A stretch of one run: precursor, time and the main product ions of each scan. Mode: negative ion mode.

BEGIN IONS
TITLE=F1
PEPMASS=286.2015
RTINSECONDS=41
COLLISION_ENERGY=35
223.2066 6
173.1034 5
154.0114 6
135.0302 6
132.0289 8
131.0813 14
124.0062 100
112.9843 15
94.9238 22
92.9267 47
89.0231 15
88.0389 5
78.9578 7
68.9943 7
END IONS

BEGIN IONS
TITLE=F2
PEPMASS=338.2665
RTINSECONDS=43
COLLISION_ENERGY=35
321.2437 16
265.1486 100
237.1498 14
199.1333 16
186.9384 16
168.0268 10
139.1113 14
132.0294 18
112.9845 29
102.9557 24
96.9588 33
89.0230 11
78.9576 10
59.0123 16
END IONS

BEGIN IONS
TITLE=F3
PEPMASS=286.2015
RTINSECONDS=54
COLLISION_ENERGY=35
250.7740 4
223.2071 6
131.0812 8
124.0063 100
112.9840 14
104.0340 7
92.9264 4
90.9823 3
89.0228 10
80.9637 4
78.9577 5
74.0233 12
68.9942 8
59.0124 6
END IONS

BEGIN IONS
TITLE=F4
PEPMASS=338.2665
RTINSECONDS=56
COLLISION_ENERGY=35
321.2430 11
319.2272 3
277.2537 8
276.2415 3
275.2373 5
197.0262 4
183.0114 82
170.0031 3
122.9746 5
115.0196 2
112.9842 3
98.9545 4
96.9588 100
79.9561 6
END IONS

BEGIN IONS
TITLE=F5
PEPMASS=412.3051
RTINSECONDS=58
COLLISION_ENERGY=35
265.7697 58
175.0239 75
131.0824 74
115.0752 71
115.0024 100
112.9841 91
80.9887 58
78.9569 88
70.0596 51
63.9611 45
59.0123 72
52.9962 49
END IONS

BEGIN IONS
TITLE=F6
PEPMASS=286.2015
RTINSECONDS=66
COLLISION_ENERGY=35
196.1578 16
132.0304 16
124.0064 100
120.6003 18
91.4827 27
78.7633 14
73.5173 16
67.2664 15
58.7638 14
57.3264 15
END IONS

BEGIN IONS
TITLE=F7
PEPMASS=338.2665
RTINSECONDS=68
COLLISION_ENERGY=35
225.8081 14
183.0111 55
137.8187 14
96.9587 100
74.0234 20
68.9944 13
END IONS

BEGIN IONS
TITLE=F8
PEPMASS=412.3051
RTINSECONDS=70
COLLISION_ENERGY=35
352.2523 28
350.3062 28
335.8691 22
328.2225 22
180.0211 20
128.0340 21
123.1221 17
118.0496 100
79.8777 18
72.9374 16
72.0078 24
61.9871 20
END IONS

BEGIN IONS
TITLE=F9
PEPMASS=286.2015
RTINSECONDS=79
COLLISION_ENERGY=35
124.0065 65
75.0938 53
65.0130 100
52.0527 51
END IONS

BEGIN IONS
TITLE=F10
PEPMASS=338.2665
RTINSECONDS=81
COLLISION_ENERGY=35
338.2707 2
294.2797 2
183.0115 9
163.1122 8
96.9588 7
75.0073 2
74.0234 100
72.0441 2
END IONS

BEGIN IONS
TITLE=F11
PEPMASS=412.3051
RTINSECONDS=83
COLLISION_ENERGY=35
367.3248 17
351.3285 20
297.2228 100
296.2279 47
283.2650 14
241.2180 93
195.0670 17
187.1341 19
166.0364 15
131.0702 27
112.9878 16
87.0076 17
78.9577 16
71.0124 44
END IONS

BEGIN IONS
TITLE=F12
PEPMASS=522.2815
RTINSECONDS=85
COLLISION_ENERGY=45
475.0040 2
336.7771 2
326.8903 3
283.2646 16
281.2475 5
218.9969 2
159.9475 3
152.9949 100
101.0236 2
96.9678 4
96.9590 3
80.0776 2
78.9577 64
61.9870 4
END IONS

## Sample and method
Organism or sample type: Homo sapiens
MS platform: Thermo LTQ XL
Study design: Lipidomic profiling of lung tissue from non-small cell lung cancer patients (adenocarcinoma and squamous cell carcinoma) to find discriminant lipids. Tumor tissue was compared with paired adjacent and distant normal tissue, with discovery and validation sets.
Sample: material: lung tissue; chromatography: Reversed phase; ACQUITY UPLC BEH C18 (50 x 2.1mm,1.7um)
Data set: Tissue Lipidomic Profiling for Detection of Non-Small Cell Lung Cancer
